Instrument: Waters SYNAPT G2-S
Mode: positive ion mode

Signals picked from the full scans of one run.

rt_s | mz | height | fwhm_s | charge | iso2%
191 | 133.065 | 1.0e4 | 4 | - | -
194 | 372.238 | 2.9e4 | 5 | 1 | 3
194 | 278.136 | 1.9e4 | 5 | 1 | -
194 | 238.144 | 1.2e4 | 5 | 1 | -
194 | 156.066 | 9.9e3 | 5 | - | -
202 | 239.139 | 3.4e4 | 4 | 1 | -
202 | 134.097 | 1.6e4 | 4 | - | -
202 | 261.121 | 1.2e4 | 4 | - | -
210 | 216.138 | 7.3e4 | 5 | 1 | -
210 | 150.092 | 4.0e4 | 5 | 1 | -
210 | 201.115 | 1.5e4 | 5 | - | -
210 | 218.079 | 1.0e4 | 5 | 1 | -
212 | 245.095 | 7.8e4 | 4 | 1 | -
215 | 519.112 | 3.1e4 | 4 | 1 | 6
215 | 409.183 | 2.1e4 | 4 | 1 | 5
215 | 175.148 | 2.1e4 | 4 | 1 | -
223 | 303.131 | 3.7e4 | 4 | 1 | 2
223 | 281.149 | 1.3e4 | 5 | 1 | -
225 | 270.170 | 1.8e5 | 5 | 1 | -
225 | 252.159 | 1.2e5 | 5 | - | -
225 | 292.152 | 6.5e4 | 5 | 1 | 2
225 | 177.127 | 3.1e4 | 5 | 1 | -
225 | 293.136 | 2.7e4 | 5 | 1 | -
225 | 235.133 | 1.7e4 | 5 | 1 | -
225 | 153.127 | 1.2e4 | 5 | - | -
225 | 135.117 | 1.1e4 | 5 | - | -
225 | 149.133 | 1.0e4 | 5 | - | -
226 | 299.055 | 1.2e4 | 5 | 1 | -
229 | 234.149 | 2.8e4 | 5 | 1 | -
244 | 397.183 | 3.5e4 | 5 | 1 | -
244 | 195.138 | 2.7e4 | 5 | 1 | -
244 | 264.121 | 1.6e4 | 5 | 1 | -
265 | 275.091 | 1.1e4 | 5 | 1 | -
266 | 299.055 | 1.2e4 | 4 | 1 | -
270 | 255.065 | 1.1e5 | 4 | 1 | 1
270 | 412.142 | 1.2e4 | 5 | 1 | 6
282 | 445.112 | 2.6e4 | 5 | 1 | 5
282 | 269.081 | 1.2e4 | 5 | 1 | -
293 | 374.253 | 2.4e4 | 6 | 1 | 2
316 | 285.076 | 2.3e4 | 4 | 1 | -
321 | 251.162 | 1.2e5 | 4 | 1 | -
321 | 211.169 | 1.3e4 | 4 | - | -
327 | 259.097 | 3.2e4 | 4 | - | -
328 | 489.102 | 3.8e4 | 3 | - | -
328 | 313.071 | 1.9e4 | 3 | - | -
329 | 271.060 | 1.2e4 | 21 | 1 | -
331 | 705.381 | 9.5e4 | 5 | 1 | 7
332 | 374.253 | 4.5e4 | 5 | 1 | -
341 | 411.162 | 1.4e4 | 5 | - | -
344 | 285.076 | 1.9e4 | 3 | - | -
344 | 244.154 | 1.5e4 | 4 | - | -
345 | 279.157 | 1.0e4 | 4 | - | -
347 | 398.253 | 3.2e4 | 3 | - | -
350 | 1166.206 | 1.5e5 | 5 | - | -
350 | 982.384 | 8.0e4 | 5 | - | -
350 | 982.068 | 5.2e4 | 8 | - | -
350 | 933.215 | 4.4e4 | 5 | - | -
350 | 933.265 | 4.3e4 | 5 | - | -
350 | 982.016 | 3.8e4 | 5 | - | -
350 | 933.367 | 3.5e4 | 6 | - | -
350 | 933.467 | 2.2e4 | 5 | - | -
350 | 982.700 | 1.5e4 | 6 | - | -
351 | 1166.269 | 1.7e5 | 5 | - | -
351 | 1097.842 | 1.6e5 | 5 | - | -
351 | 1036.740 | 1.5e5 | 5 | - | -
351 | 1166.398 | 1.4e5 | 6 | - | -
351 | 1097.547 | 1.3e5 | 6 | - | -
351 | 1037.074 | 6.2e4 | 5 | - | -
351 | 982.438 | 6.0e4 | 7 | - | -
351 | 982.490 | 5.0e4 | 7 | - | -
351 | 982.544 | 3.9e4 | 5 | - | -
351 | 933.065 | 3.1e4 | 5 | - | -
351 | 933.415 | 2.4e4 | 5 | - | -
351 | 1168.704 | 1.1e4 | 8 | - | -
352 | 985.595 | 8.3e4 | 7 | - | -
352 | 985.543 | 8.0e4 | 7 | - | -
352 | 1101.194 | 6.6e4 | 8 | - | -
352 | 1040.073 | 6.4e4 | 8 | 1 | -
352 | 1101.136 | 5.2e4 | 7 | - | -
352 | 1040.017 | 4.9e4 | 8 | - | -
352 | 936.265 | 3.6e4 | 7 | - | -
352 | 985.278 | 2.8e4 | 7 | - | -
352 | 891.872 | 1.9e4 | 7 | - | -
352 | 891.825 | 1.8e4 | 7 | - | -
352 | 891.635 | 1.2e4 | 4 | - | -
352 | 935.364 | 1.1e4 | 8 | - | -
352 | 1168.394 | 1.0e4 | 8 | - | -
353 | 1036.849 | 3.7e5 | 5 | - | -
353 | 1170.205 | 3.5e5 | 10 | - | -
353 | 1040.293 | 3.4e5 | 4 | - | -
353 | 1101.429 | 3.2e5 | 7 | - | -
353 | 1101.251 | 3.2e5 | 4 | 1 | -
353 | 1101.311 | 3.2e5 | 4 | - | -
353 | 1101.604 | 3.1e5 | 7 | - | -
353 | 1040.459 | 3.1e5 | 8 | - | -
353 | 1101.545 | 3.0e5 | 7 | - | -
353 | 1170.269 | 2.9e5 | 9 | - | -
353 | 1040.349 | 2.9e5 | 4 | - | -
353 | 1170.143 | 2.9e5 | 4 | - | -
353 | 1101.487 | 2.8e5 | 7 | - | -
353 | 1040.406 | 2.8e5 | 9 | - | -
353 | 1039.517 | 2.7e5 | 4 | - | -
353 | 1170.081 | 2.7e5 | 4 | - | -
353 | 1101.370 | 2.6e5 | 10 | - | -
353 | 985.491 | 2.5e5 | 4 | - | -
353 | 985.751 | 2.5e5 | 4 | - | -
353 | 1039.460 | 2.5e5 | 7 | - | -
353 | 1169.263 | 2.3e5 | 8 | - | -
353 | 1097.782 | 2.1e5 | 6 | - | -
353 | 1169.010 | 2.1e5 | 4 | - | -
353 | 1100.542 | 2.1e5 | 8 | - | -
353 | 1100.721 | 2.0e5 | 10 | - | -
353 | 936.366 | 2.0e5 | 4 | - | -
353 | 982.332 | 1.9e5 | 6 | - | -
353 | 1039.401 | 1.9e5 | 9 | - | -
353 | 1097.489 | 1.8e5 | 6 | - | -
353 | 1169.085 | 1.8e5 | 4 | - | -
353 | 1039.681 | 1.8e5 | 4 | 2 | -
353 | 984.860 | 1.8e5 | 4 | 1 | -
353 | 1169.894 | 1.8e5 | 4 | 1 | -
353 | 985.381 | 1.7e5 | 4 | - | -
353 | 936.313 | 1.7e5 | 4 | - | -
353 | 936.568 | 1.6e5 | 4 | - | -
353 | 982.174 | 1.5e5 | 6 | - | -
353 | 933.171 | 1.5e5 | 4 | - | -
353 | 1100.367 | 1.5e5 | 7 | - | -
353 | 1100.604 | 1.5e5 | 7 | - | -
353 | 985.434 | 1.5e5 | 4 | - | -
353 | 982.278 | 1.5e5 | 6 | - | -
353 | 985.068 | 1.4e5 | 4 | 1 | -
353 | 982.225 | 1.4e5 | 6 | - | -
353 | 1169.830 | 1.4e5 | 4 | 2 | -
353 | 1036.574 | 1.4e5 | 5 | - | -
353 | 982.120 | 1.4e5 | 6 | - | -
353 | 1100.663 | 1.4e5 | 10 | 1 | -
353 | 1170.643 | 1.3e5 | 11 | - | -
353 | 935.673 | 1.3e5 | 4 | - | -
353 | 1037.134 | 1.3e5 | 4 | - | -
353 | 936.414 | 1.2e5 | 7 | - | -
353 | 1169.513 | 1.2e5 | 10 | - | -
353 | 1098.015 | 1.2e5 | 6 | - | -
353 | 1166.019 | 1.2e5 | 6 | - | -
353 | 1039.737 | 1.1e5 | 7 | - | -
353 | 1039.900 | 1.1e5 | 4 | 3 | -
353 | 1036.516 | 1.1e5 | 5 | - | -
353 | 1101.897 | 1.0e5 | 7 | - | -
353 | 984.697 | 1.0e5 | 7 | 1 | -
353 | 1100.254 | 1.0e5 | 4 | - | -
353 | 1036.459 | 1.0e5 | 5 | - | -
353 | 1101.076 | 1.0e5 | 7 | - | -
353 | 1100.843 | 9.9e4 | 9 | - | -
353 | 1165.954 | 9.8e4 | 6 | - | -
353 | 984.643 | 9.8e4 | 4 | - | -
353 | 1039.958 | 9.6e4 | 7 | - | -
353 | 1100.308 | 9.4e4 | 8 | - | -
353 | 985.906 | 9.1e4 | 7 | - | -
353 | 1040.799 | 8.6e4 | 7 | - | -
353 | 1098.141 | 8.6e4 | 5 | 1 | -
353 | 933.112 | 8.3e4 | 6 | - | -
353 | 982.590 | 8.3e4 | 6 | - | -
353 | 935.408 | 8.0e4 | 4 | - | -
353 | 985.332 | 8.0e4 | 7 | - | -
353 | 1101.018 | 7.6e4 | 4 | - | -
353 | 1099.722 | 7.6e4 | 4 | - | -
353 | 935.463 | 7.5e4 | 4 | - | -
353 | 1038.689 | 7.3e4 | 7 | - | -
353 | 984.538 | 7.1e4 | 7 | - | -
353 | 1036.320 | 7.0e4 | 6 | - | -
353 | 936.111 | 6.8e4 | 4 | - | -
353 | 935.516 | 6.6e4 | 4 | - | -
353 | 891.915 | 6.6e4 | 4 | - | -
353 | 1169.767 | 6.5e4 | 4 | - | -
353 | 1038.907 | 5.9e4 | 12 | 3 | -
353 | 936.065 | 5.8e4 | 4 | - | -
353 | 984.590 | 5.8e4 | 10 | - | -
353 | 1168.646 | 5.6e4 | 4 | - | -
353 | 984.485 | 5.6e4 | 4 | - | -
353 | 1100.084 | 5.5e4 | 4 | - | -
353 | 891.776 | 5.2e4 | 4 | - | -
353 | 936.164 | 5.1e4 | 4 | - | -
353 | 1103.413 | 5.0e4 | 10 | - | -
353 | 982.647 | 5.0e4 | 6 | - | -
353 | 932.967 | 4.8e4 | 4 | 3 | -
353 | 1166.895 | 4.7e4 | 7 | - | -
353 | 1099.461 | 4.7e4 | 6 | - | -
353 | 1100.015 | 4.7e4 | 4 | - | -
353 | 1099.538 | 4.6e4 | 7 | - | -
353 | 1168.575 | 4.3e4 | 7 | - | -
353 | 1176.526 | 4.3e4 | 4 | - | -
353 | 1037.351 | 4.3e4 | 4 | - | -
353 | 1099.606 | 4.1e4 | 4 | - | -
353 | 1098.664 | 4.1e4 | 7 | - | -
353 | 1098.537 | 3.9e4 | 3 | - | -
353 | 888.825 | 3.9e4 | 6 | - | -
353 | 982.907 | 3.9e4 | 8 | - | -
353 | 888.776 | 3.9e4 | 6 | - | -
353 | 1036.361 | 3.9e4 | 4 | - | -
353 | 891.727 | 3.8e4 | 4 | - | -
353 | 1035.743 | 3.7e4 | 3 | - | -
353 | 1106.546 | 3.5e4 | 11 | - | -
353 | 933.013 | 3.2e4 | 9 | - | -
353 | 981.900 | 3.2e4 | 3 | - | -
353 | 1037.297 | 3.1e4 | 5 | 1 | -
353 | 935.616 | 3.1e4 | 7 | - | -
353 | 1099.785 | 3.1e4 | 9 | - | -
353 | 892.017 | 3.0e4 | 4 | - | -
353 | 1168.517 | 2.9e4 | 3 | - | -
353 | 888.921 | 2.8e4 | 6 | - | -
353 | 984.174 | 2.8e4 | 4 | 1 | 46
353 | 892.107 | 2.6e4 | 3 | - | -
354 | 1039.795 | 3.1e4 | 7 | - | -
354 | 985.123 | 2.1e4 | 7 | 1 | -
354 | 1039.183 | 2.0e4 | 8 | - | -
355 | 1169.330 | 6.3e4 | 7 | - | -
355 | 1102.195 | 1.1e4 | 7 | - | -
357 | 1101.787 | 2.7e5 | 5 | - | -
357 | 1170.454 | 2.6e5 | 7 | - | -
357 | 1170.516 | 2.5e5 | 8 | - | -
357 | 1169.322 | 2.3e5 | 9 | - | -
357 | 1170.393 | 2.3e5 | 11 | - | -
357 | 985.807 | 2.1e5 | 5 | - | -
357 | 985.645 | 1.9e5 | 8 | - | -
357 | 1039.351 | 1.8e5 | 5 | - | -
357 | 1040.516 | 1.8e5 | 8 | - | -
357 | 1169.455 | 1.8e5 | 4 | - | -
357 | 984.917 | 1.7e5 | 4 | - | -
357 | 1169.205 | 1.6e5 | 11 | - | -
357 | 1169.142 | 1.6e5 | 9 | - | -
357 | 1169.388 | 1.5e5 | 6 | - | -
357 | 1039.568 | 1.4e5 | 8 | - | -
357 | 1040.128 | 1.4e5 | 10 | - | -
357 | 1039.289 | 1.3e5 | 5 | 3 | -
357 | 1170.707 | 1.3e5 | 11 | - | -
357 | 985.963 | 1.2e5 | 5 | - | -
357 | 1170.831 | 1.1e5 | 6 | - | -
357 | 984.751 | 1.1e5 | 5 | - | -
357 | 1100.149 | 1.1e5 | 6 | - | -
357 | 1169.957 | 1.1e5 | 8 | 1 | -
357 | 1170.018 | 1.1e5 | 7 | 1 | -
357 | 1040.686 | 1.1e5 | 9 | - | -
357 | 1100.783 | 9.7e4 | 10 | - | -
357 | 1102.017 | 9.6e4 | 5 | - | -
357 | 1169.576 | 8.8e4 | 8 | - | -
357 | 1169.708 | 6.8e4 | 12 | - | -
357 | 1039.847 | 6.4e4 | 6 | - | -
357 | 984.803 | 6.3e4 | 9 | - | -
357 | 1040.906 | 6.0e4 | 5 | - | -
357 | 1169.642 | 5.9e4 | 6 | - | -
357 | 935.710 | 5.6e4 | 4 | 1 | -
357 | 1039.069 | 5.5e4 | 6 | - | -
357 | 936.464 | 5.4e4 | 7 | - | -
357 | 935.815 | 5.1e4 | 9 | - | -
357 | 1099.582 | 5.0e4 | 7 | - | -
357 | 1166.832 | 4.9e4 | 4 | - | -
357 | 1038.781 | 4.7e4 | 6 | 3 | -
357 | 936.616 | 4.6e4 | 7 | - | -
357 | 1099.493 | 4.6e4 | 7 | - | -
357 | 1046.014 | 4.5e4 | 9 | - | -
357 | 985.016 | 4.3e4 | 7 | 1 | -
357 | 1099.022 | 3.8e4 | 6 | - | -
357 | 1107.838 | 3.8e4 | 6 | - | -
357 | 1038.843 | 3.7e4 | 4 | - | -
357 | 1096.421 | 3.6e4 | 13 | - | -
357 | 1096.776 | 3.5e4 | 12 | - | -
357 | 1102.311 | 3.3e4 | 6 | - | -
357 | 935.864 | 2.9e4 | 6 | - | -
357 | 1192.463 | 2.8e4 | 10 | - | -
357 | 1168.083 | 2.2e4 | 4 | - | -
357 | 1172.638 | 2.1e4 | 9 | - | -
359 | 1101.719 | 2.0e5 | 9 | - | -
359 | 1170.579 | 1.6e5 | 10 | - | -
359 | 1101.840 | 1.2e5 | 10 | - | -
359 | 1040.739 | 1.1e5 | 9 | - | -
359 | 1100.429 | 1.0e5 | 10 | - | -
359 | 1040.628 | 8.8e4 | 13 | - | -
359 | 1100.485 | 8.5e4 | 16 | - | -
359 | 1170.769 | 8.2e4 | 11 | - | -
359 | 1165.949 | 5.1e4 | 7 | - | -
359 | 1167.169 | 4.9e4 | 14 | - | -
359 | 1100.896 | 4.8e4 | 11 | - | -
359 | 1107.488 | 4.5e4 | 8 | - | -
359 | 1038.412 | 4.4e4 | 5 | - | -
359 | 1038.565 | 2.4e4 | 6 | - | -
360 | 1101.960 | 6.4e4 | 9 | - | -
360 | 1100.961 | 4.6e4 | 8 | - | -
360 | 1168.151 | 3.8e4 | 6 | - | -
360 | 1176.773 | 2.5e4 | 6 | - | -
361 | 984.959 | 5.3e4 | 11 | - | -
361 | 936.512 | 5.2e4 | 11 | - | -
361 | 1168.712 | 3.7e4 | 8 | - | -
361 | 1171.832 | 2.3e4 | 6 | - | -
361 | 1177.139 | 1.7e4 | 6 | - | -
361 | 1176.578 | 1.7e4 | 12 | - | -
362 | 1102.134 | 4.3e4 | 9 | - | -
362 | 1181.395 | 2.9e4 | 5 | - | -
362 | 1102.543 | 2.0e4 | 11 | - | -
362 | 1177.202 | 1.7e4 | 5 | - | -
362 | 1041.173 | 1.5e4 | 10 | - | -
363 | 1181.837 | 4.1e4 | 7 | - | -
363 | 1060.860 | 1.2e4 | 10 | - | -
364 | 1112.145 | 4.0e4 | 6 | - | -
364 | 1181.960 | 2.3e4 | 8 | - | -
365 | 1112.068 | 2.3e4 | 7 | - | -
365 | 1097.585 | 2.1e4 | 4 | - | -
366 | 1181.711 | 4.2e4 | 4 | - | -
366 | 1181.645 | 3.4e4 | 6 | - | -
367 | 1097.761 | 3.9e4 | 9 | - | -
367 | 1169.760 | 2.8e4 | 7 | - | -
370 | 1101.135 | 3.7e4 | 5 | - | -
370 | 1097.661 | 3.2e4 | 9 | - | -
370 | 1112.187 | 3.1e4 | 3 | - | -
370 | 985.477 | 2.5e4 | 4 | - | -
370 | 1101.374 | 2.5e4 | 7 | - | -
370 | 1169.331 | 2.3e4 | 5 | 1 | -
370 | 1100.429 | 2.0e4 | 6 | - | -
370 | 982.220 | 1.8e4 | 9 | - | -
370 | 1097.836 | 1.5e4 | 6 | - | -
373 | 1040.179 | 2.8e4 | 5 | - | -
373 | 1170.520 | 2.1e4 | 8 | - | -
373 | 1040.457 | 1.1e4 | 4 | - | -
373 | 1183.265 | 1.1e4 | 6 | - | -
374 | 1112.148 | 4.0e4 | 7 | - | -
374 | 1166.072 | 1.8e4 | 11 | - | -
375 | 1097.717 | 2.6e4 | 7 | - | -
375 | 1169.197 | 2.6e4 | 9 | 1 | -
375 | 1101.603 | 2.4e4 | 5 | - | -
376 | 218.154 | 5.8e4 | 3 | - | -
376 | 1040.349 | 3.5e4 | 4 | - | -
376 | 1040.510 | 3.4e4 | 9 | - | -
376 | 936.257 | 1.7e4 | 8 | - | -
376 | 1039.626 | 1.6e4 | 8 | - | -
376 | 985.537 | 1.3e4 | 10 | - | -
377 | 1097.597 | 3.0e4 | 7 | - | -
377 | 1036.788 | 2.3e4 | 11 | - | -
377 | 985.908 | 2.1e4 | 5 | - | -
377 | 984.910 | 2.0e4 | 5 | - | -
377 | 1100.604 | 1.3e4 | 5 | - | -
377 | 1101.245 | 1.2e4 | 9 | - | -
377 | 1170.750 | 1.2e4 | 5 | - | -
377 | 1101.485 | 1.2e4 | 7 | - | -
377 | 1040.065 | 1.0e4 | 5 | - | -
378 | 1039.681 | 1.9e4 | 5 | - | -
379 | 1101.546 | 2.6e4 | 6 | - | -
379 | 1170.324 | 1.5e4 | 6 | - | -
380 | 1097.959 | 2.2e4 | 6 | - | -
380 | 1169.451 | 1.5e4 | 10 | - | -
380 | 1097.485 | 1.3e4 | 5 | - | -
381 | 985.487 | 1.3e4 | 6 | - | -
383 | 1166.443 | 2.5e4 | 7 | - | -
383 | 1170.458 | 2.3e4 | 5 | - | -
384 | 985.329 | 2.4e4 | 9 | - | -
385 | 1050.406 | 1.7e4 | 7 | - | -
389 | 1100.719 | 3.2e4 | 5 | - | -
389 | 1040.255 | 1.9e4 | 8 | - | -
389 | 1097.478 | 1.7e4 | 9 | - | -
389 | 1040.175 | 1.7e4 | 5 | - | -
389 | 1040.341 | 1.6e4 | 5 | - | -
389 | 1100.589 | 1.4e4 | 7 | - | -
389 | 1040.623 | 1.3e4 | 8 | - | -
389 | 1100.422 | 1.2e4 | 6 | - | -
390 | 984.968 | 1.0e4 | 12 | - | -
391 | 1166.386 | 2.5e4 | 4 | - | -
391 | 1101.564 | 1.9e4 | 7 | - | -
391 | 1101.365 | 1.5e4 | 7 | - | -
391 | 1100.630 | 1.5e4 | 9 | - | -
393 | 1101.242 | 3.5e4 | 6 | - | -
393 | 1100.655 | 1.3e4 | 9 | - | -
397 | 1100.364 | 1.2e4 | 5 | - | -
398 | 1039.343 | 1.4e4 | 6 | - | -
401 | 553.292 | 1.6e4 | 5 | - | -
402 | 1097.603 | 1.1e4 | 8 | - | -
402 | 1100.774 | 1.0e4 | 6 | - | -
407 | 1040.520 | 1.9e4 | 5 | - | -
407 | 1036.852 | 1.0e4 | 5 | - | -
422 | 346.168 | 2.3e4 | 7 | 1 | 7
453 | 337.105 | 1.3e4 | 5 | - | -
459 | 354.285 | 1.5e4 | 4 | 1 | -
465 | 304.300 | 3.4e4 | 4 | 1 | -
466 | 258.279 | 1.6e4 | 5 | 1 | -
471 | 520.339 | 1.2e4 | 3 | - | -
476 | 478.292 | 1.9e4 | 5 | - | -
477 | 520.339 | 2.2e5 | 4 | 1 | -
483 | 332.331 | 1.2e5 | 5 | 1 | 3
487 | 365.136 | 1.4e4 | 6 | 1 | 4
490 | 332.332 | 5.1e5 | 3 | 1 | 2
490 | 421.232 | 2.8e4 | 3 | 1 | -
490 | 399.250 | 2.4e4 | 3 | 1 | -
491 | 402.357 | 2.4e4 | 3 | 1 | -
491 | 489.209 | 1.0e4 | 3 | 1 | -
492 | 496.339 | 2.0e5 | 4 | 1 | -
492 | 335.125 | 1.9e4 | 4 | - | -
492 | 351.099 | 1.3e4 | 3 | - | -
492 | 600.431 | 1.2e4 | 9 | 1 | 6
492 | 644.457 | 1.1e4 | 8 | 1 | 9
493 | 517.334 | 1.2e4 | 4 | 1 | 21
495 | 284.331 | 5.7e4 | 3 | 1 | -
499 | 522.355 | 3.6e4 | 5 | 1 | 5
500 | 326.378 | 3.2e4 | 7 | 1 | -
502 | 482.360 | 4.9e4 | 6 | - | -
506 | 360.363 | 2.5e4 | 4 | 1 | -
